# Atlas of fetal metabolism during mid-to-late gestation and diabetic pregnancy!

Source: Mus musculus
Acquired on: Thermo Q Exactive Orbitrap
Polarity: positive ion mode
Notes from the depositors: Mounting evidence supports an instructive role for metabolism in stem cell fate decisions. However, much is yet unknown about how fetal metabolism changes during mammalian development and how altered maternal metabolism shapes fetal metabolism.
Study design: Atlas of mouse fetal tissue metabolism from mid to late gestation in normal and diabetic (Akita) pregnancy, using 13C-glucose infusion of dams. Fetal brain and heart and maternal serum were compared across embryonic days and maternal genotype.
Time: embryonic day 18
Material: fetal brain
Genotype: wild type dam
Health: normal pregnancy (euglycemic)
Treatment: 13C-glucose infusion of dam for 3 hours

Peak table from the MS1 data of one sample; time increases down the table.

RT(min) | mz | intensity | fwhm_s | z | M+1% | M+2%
6.49 | 244.117 | 2.7e4 | 38 | - | - | -
6.49 | 145.097 | 2.6e4 | 47 | - | - | -
6.49 | 155.106 | 2.5e4 | 31 | - | - | -
6.49 | 159.076 | 2.0e4 | 31 | - | - | -
6.49 | 169.122 | 1.7e4 | 31 | - | - | -
6.49 | 446.068 | 1.5e4 | 19 | - | - | -
6.54 | 225.071 | 1.4e5 | 28 | - | - | -
6.54 | 180.086 | 1.3e5 | 22 | - | - | -
6.54 | 212.063 | 1.2e5 | 41 | - | - | -
6.54 | 330.128 | 7.2e4 | 16 | - | - | -
6.54 | 198.096 | 5.6e4 | 19 | - | - | -
6.54 | 351.156 | 4.5e4 | 22 | - | - | -
6.54 | 156.101 | 4.4e4 | 35 | - | - | -
6.54 | 168.076 | 4.3e4 | 19 | - | - | -
6.54 | 190.118 | 3.7e4 | 25 | - | - | -
6.54 | 170.117 | 3.0e4 | 25 | - | - | -
6.54 | 292.034 | 2.8e4 | 19 | - | - | -
6.54 | 129.065 | 2.7e4 | 38 | - | - | -
6.54 | 202.070 | 2.7e4 | 22 | - | - | -
6.54 | 172.096 | 2.7e4 | 44 | - | - | -
6.54 | 305.126 | 2.3e4 | 16 | - | - | -
6.54 | 260.088 | 2.1e4 | 16 | - | - | -
6.54 | 104.083 | 2.1e4 | 16 | - | - | -
6.54 | 289.047 | 2.0e4 | 16 | - | - | -
6.54 | 276.154 | 2.0e4 | 19 | - | - | -
6.59 | 344.087 | 1.2e5 | 28 | - | - | -
6.59 | 248.112 | 9.5e4 | 19 | - | - | -
6.59 | 210.060 | 6.9e4 | 16 | - | - | -
6.59 | 332.073 | 6.9e4 | 25 | - | - | -
6.59 | 192.065 | 6.2e4 | 19 | - | - | -
6.59 | 190.081 | 4.4e4 | 22 | - | - | -
6.59 | 208.044 | 4.4e4 | 34 | - | - | -
6.59 | 215.138 | 3.1e4 | 38 | - | - | -
6.59 | 174.039 | 3.1e4 | 25 | - | - | -
6.59 | 209.076 | 2.8e4 | 38 | - | - | -
6.59 | 236.112 | 2.7e4 | 31 | - | - | -
6.59 | 192.086 | 2.6e4 | 19 | - | - | -
6.59 | 174.112 | 2.2e4 | 25 | - | - | -
6.59 | 371.098 | 2.2e4 | 16 | - | - | -
6.59 | 272.133 | 2.0e4 | 16 | - | - | -
6.59 | 213.159 | 1.7e4 | 32 | - | - | -
6.59 | 290.268 | 1.5e4 | 16 | - | - | -
6.64 | 440.204 | 1.3e5 | 69 | 1 | 19 | -
6.64 | 350.100 | 7.1e4 | 22 | - | - | -
6.64 | 277.088 | 4.1e4 | 28 | - | - | -
6.64 | 212.053 | 3.9e4 | 38 | - | - | -
6.64 | 200.112 | 3.5e4 | 28 | - | - | -
6.64 | 360.138 | 2.8e4 | 19 | - | - | -
6.64 | 188.128 | 2.6e4 | 38 | - | - | -
6.64 | 207.107 | 2.5e4 | 22 | - | - | -
6.64 | 487.211 | 2.4e4 | 16 | - | - | -
6.64 | 151.096 | 2.4e4 | 38 | - | - | -
6.64 | 434.332 | 1.8e4 | 25 | - | - | -
6.64 | 216.066 | 1.5e4 | 19 | - | - | -
6.70 | 164.029 | 1.2e5 | 15 | - | - | -
6.70 | 146.164 | 7.8e4 | 89 | - | - | -
6.70 | 212.135 | 4.5e4 | 25 | - | - | -
6.70 | 422.104 | 4.5e4 | 22 | - | - | -
6.70 | 301.142 | 3.7e4 | 19 | - | - | -
6.70 | 382.198 | 3.6e4 | 38 | - | - | -
6.70 | 416.155 | 3.2e4 | 12 | - | - | -
6.70 | 244.047 | 2.7e4 | 19 | - | - | -
6.70 | 265.102 | 2.4e4 | 15 | - | - | -
6.70 | 401.175 | 2.2e4 | 25 | - | - | -
6.75 | 176.127 | 1.7e5 | 22 | 1 | 15 | -
6.75 | 314.083 | 1.5e5 | 19 | - | - | -
6.75 | 292.101 | 1.3e5 | 22 | 1 | 14 | -
6.75 | 211.087 | 9.2e4 | 22 | - | - | -
6.75 | 384.148 | 8.5e4 | 32 | - | - | -
6.75 | 260.170 | 6.3e4 | 22 | - | - | -
6.75 | 380.149 | 6.1e4 | 12 | - | - | -
6.75 | 543.180 | 5.3e4 | 12 | - | - | -
6.75 | 402.188 | 5.2e4 | 16 | - | - | -
6.75 | 221.041 | 4.6e4 | 19 | - | - | -
6.75 | 219.097 | 3.9e4 | 28 | - | - | -
6.75 | 155.042 | 3.8e4 | 15 | - | - | -
6.75 | 200.102 | 3.7e4 | 19 | - | - | -
6.75 | 135.084 | 3.7e4 | 25 | - | - | -
6.75 | 372.082 | 3.7e4 | 19 | - | - | -
6.75 | 313.122 | 3.5e4 | 22 | - | - | -
6.75 | 138.599 | 3.1e4 | 19 | - | - | -
6.75 | 311.107 | 3.1e4 | 35 | - | - | -
6.75 | 208.077 | 3.0e4 | 15 | - | - | -
6.75 | 429.157 | 2.8e4 | 19 | - | - | -
6.75 | 135.066 | 2.7e4 | 41 | - | - | -
6.75 | 252.047 | 2.7e4 | 12 | - | - | -
6.75 | 345.167 | 2.7e4 | 15 | - | - | -
6.75 | 102.043 | 2.5e4 | 16 | - | - | -
6.75 | 191.073 | 2.5e4 | 12 | - | - | -
6.75 | 413.174 | 2.4e4 | 15 | - | - | -
6.75 | 211.848 | 2.2e4 | 25 | - | - | -
6.75 | 233.149 | 2.1e4 | 15 | - | - | -
6.75 | 171.089 | 1.7e4 | 25 | - | - | -
6.75 | 251.053 | 1.6e4 | 22 | - | - | -
6.75 | 141.090 | 1.6e4 | 25 | - | - | -
6.80 | 274.091 | 1.7e5 | 22 | 1 | 16 | -
6.80 | 181.032 | 1.6e5 | 12 | - | - | -
6.80 | 174.075 | 1.5e5 | 19 | - | - | -
6.80 | 212.105 | 1.4e5 | 44 | - | - | -
6.80 | 120.030 | 1.4e5 | 22 | - | - | -
